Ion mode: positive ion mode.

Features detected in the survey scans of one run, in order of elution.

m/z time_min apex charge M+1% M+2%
465.238 11.86 2.1e1 - - -
279.095 11.86 1.8e1 - - -
560.158 11.86 1.8e1 - - -
563.159 11.86 2.3e1 - - -
557.164 11.86 1.4e1 - - -
241.886 11.86 1.3e1 - - -
141.993 11.87 1.3e1 - - -
529.219 11.88 5.9e1 - - -
253.042 11.88 3.5e1 - - -
141.001 11.88 1.9e1 - - -
145.949 11.88 1.5e1 - - -
113.021 11.89 1.6e1 - - -
165.985 11.89 1.2e1 - - -
139.991 11.91 4.6e1 - - -
223.989 11.91 1.7e1 - - -
184.988 11.92 4.1e1 - - -
141.967 11.92 5.1e1 - - -
113.969 11.92 4.2e1 - - -
112.520 11.92 2.0e1 - - -
100.017 11.96 1.4e1 - - -
365.112 11.97 1.3e1 - - -
113.017 11.97 1.5e1 - - -
223.985 11.98 2.1e1 - - -
101.078 11.98 1.6e1 - - -
680.362 11.99 1.4e1 - - -
679.369 12.00 2.9e1 - - -
677.323 12.01 4.1e1 - - -
165.982 12.01 1.6e1 - - -
484.352 12.02 3.2e1 - - -
336.285 12.02 2.7e1 - - -
489.313 12.02 2.7e1 - - -
291.244 12.02 1.4e1 - - -
366.308 12.03 3.4e1 - - -
410.332 12.03 1.7e1 - - -
130.013 12.03 1.5e1 - - -
357.248 12.04 7.6e1 - - -
379.290 12.04 2.2e1 - - -
396.317 12.04 2.1e1 - - -
110.023 12.05 3.4e1 - - -
143.961 12.05 2.8e1 - - -
358.257 12.06 2.3e1 - - -
112.522 12.06 2.1e1 - - -
424.333 12.06 1.5e1 - - -
165.989 12.08 1.2e1 - - -
182.967 12.09 3.3e1 - - -
679.368 12.09 2.9e1 - - -
650.183 12.09 1.4e1 - - -
110.023 12.12 3.1e1 - - -
337.265 12.13 4.0e1 - - -
143.964 12.13 3.1e1 - - -
433.216 12.13 2.9e1 - - -
653.170 12.13 1.9e1 - - -
650.174 12.13 2.4e1 - - -
561.235 12.14 2.1e1 - - -
277.175 12.15 8.1e1 - - -
619.251 12.15 4.4e1 - - -
296.134 12.15 3.2e1 - - -
297.138 12.15 2.7e1 - - -
651.180 12.15 2.4e1 - - -
478.293 12.15 1.7e1 - - -
518.289 12.16 7.3e1 - - -
275.620 12.16 1.7e1 - - -
497.911 12.16 1.6e1 - - -
598.250 12.17 5.5e1 - - -
298.129 12.17 1.8e1 - - -
336.255 12.17 1.8e1 - - -
480.283 12.19 5.9e1 - - -
158.962 12.20 4.3e1 - - -
141.960 12.20 4.1e1 - - -
115.972 12.20 2.2e1 - - -
142.996 12.20 1.4e1 - - -
158.009 12.21 1.8e1 - - -
141.002 12.22 2.2e1 - - -
537.282 12.22 1.4e1 - - -
295.224 12.22 1.3e1 - - -
544.317 12.23 1.6e1 - - -
240.101 12.24 1.4e1 - - -
158.965 12.24 4.6e1 - - -
184.984 12.24 3.8e1 - - -
182.965 12.24 3.8e1 - - -
130.974 12.25 1.6e1 - - -
117.962 12.25 1.5e1 - - -
165.985 12.26 1.7e1 - - -
433.207 12.27 3.2e1 - - -
141.989 12.27 2.8e1 - - -
128.958 12.27 2.0e1 - - -
433.219 12.28 4.1e1 - - -
186.964 12.28 3.4e1 - - -
137.969 12.28 1.4e1 - - -
679.374 12.29 1.5e1 - - -
158.967 12.32 4.5e1 - - -
158.005 12.32 2.0e1 - - -
112.524 12.33 2.2e1 - - -
335.248 12.34 6.0e1 - - -
223.989 12.34 2.1e1 - - -
113.019 12.34 1.8e1 - - -
182.968 12.35 3.8e1 - - -
110.026 12.35 2.8e1 - - -
261.217 12.35 1.8e1 - - -
165.990 12.35 1.8e1 - - -
128.950 12.35 1.7e1 - - -
158.964 12.36 5.1e1 - - -
140.999 12.37 2.3e1 - - -
100.016 12.37 1.3e1 - - -
139.992 12.39 5.4e1 - - -
143.965 12.40 3.6e1 - - -
142.989 12.41 2.4e1 - - -
110.022 12.41 3.2e1 - - -
158.005 12.43 2.2e1 - - -
241.881 12.43 1.9e1 - - -
128.957 12.44 2.4e1 - - -
141.991 12.44 2.0e1 - - -
182.964 12.45 3.2e1 - - -
113.021 12.45 2.0e1 - - -
115.966 12.46 2.8e1 - - -
355.269 12.47 1.4e1 - - -
184.986 12.48 4.5e1 - - -
165.986 12.48 2.0e1 - - -
223.987 12.49 2.6e1 - - -
140.956 12.49 1.3e1 - - -
140.995 12.51 2.9e1 - - -
412.190 12.51 2.8e1 - - -
289.633 12.52 2.9e1 2 34 -
544.303 12.53 4.1e1 - - -
158.965 12.54 4.6e1 - - -
125.968 12.54 1.3e1 - - -
149.023 12.56 4.2e1 - - -
100.019 12.56 1.2e1 - - -
149.027 12.57 4.7e1 - - -
113.971 12.57 4.6e1 - - -
145.957 12.57 1.5e1 - - -
115.972 12.57 2.7e1 - - -
154.979 12.58 2.8e1 - - -
301.133 12.58 2.4e1 - - -
101.075 12.58 1.8e1 - - -
158.004 12.60 1.6e1 - - -
335.247 12.61 3.3e1 - - -
113.023 12.62 2.3e1 - - -
142.994 12.63 1.3e1 - - -
143.965 12.64 4.3e1 - - -
139.993 12.68 5.7e1 - - -
546.289 12.68 3.0e1 - - -
241.881 12.68 1.9e1 - - -
145.953 12.68 1.8e1 - - -
100.017 12.68 1.5e1 - - -
149.025 12.68 1.3e1 - - -
130.974 12.69 1.4e1 - - -
182.967 12.70 4.2e1 - - -
140.958 12.70 1.6e1 - - -
110.023 12.71 3.4e1 - - -
128.954 12.71 1.7e1 - - -
115.970 12.72 2.8e1 - - -
545.347 12.72 1.4e1 - - -
622.330 12.74 2.0e1 - - -
588.333 12.74 3.4e1 - - -
137.969 12.76 1.3e1 - - -
138.975 12.77 1.6e1 - - -
117.967 12.77 1.3e1 - - -
471.221 12.78 3.5e1 - - -
101.080 12.78 1.5e1 - - -
113.969 12.79 3.4e1 - - -
112.521 12.79 2.9e1 - - -
143.964 12.80 3.9e1 - - -
223.986 12.80 2.9e1 - - -
145.957 12.80 2.2e1 - - -
241.883 12.80 1.8e1 - - -
186.979 12.81 2.9e1 - - -
313.898 12.81 1.9e1 - - -
489.244 12.82 5.2e1 - - -
128.955 12.82 1.6e1 - - -
111.525 12.83 4.2e1 - - -
336.251 12.84 1.3e1 - - -
471.219 12.85 3.9e1 - - -
491.244 12.85 4.4e1 - - -
545.362 12.85 1.6e1 - - -
141.971 12.86 5.1e1 - - -
313.905 12.86 1.4e1 - - -
510.260 12.87 3.3e1 - - -
562.172 12.87 1.7e1 - - -
531.242 12.88 7.1e1 - - -
100.020 12.88 1.3e1 - - -
565.173 12.89 3.6e1 1 33 -
474.244 12.89 1.5e1 - - -
473.131 12.90 1.7e1 - - -
433.211 12.90 1.7e1 - - -
184.986 12.90 5.2e1 - - -
113.021 12.90 2.3e1 - - -
509.257 12.91 8.1e1 - - -
532.236 12.92 1.6e1 - - -
158.000 12.92 1.4e1 - - -
186.973 12.93 2.9e1 - - -
140.997 12.93 2.9e1 - - -
243.878 12.94 1.9e1 - - -
503.253 12.96 2.6e1 - - -
580.290 12.96 3.5e1 - - -
415.211 12.97 1.6e1 - - -
480.201 12.97 1.3e1 - - -
137.965 12.98 1.6e1 - - -
228.232 12.98 1.4e1 - - -
595.269 12.98 1.4e1 - - -
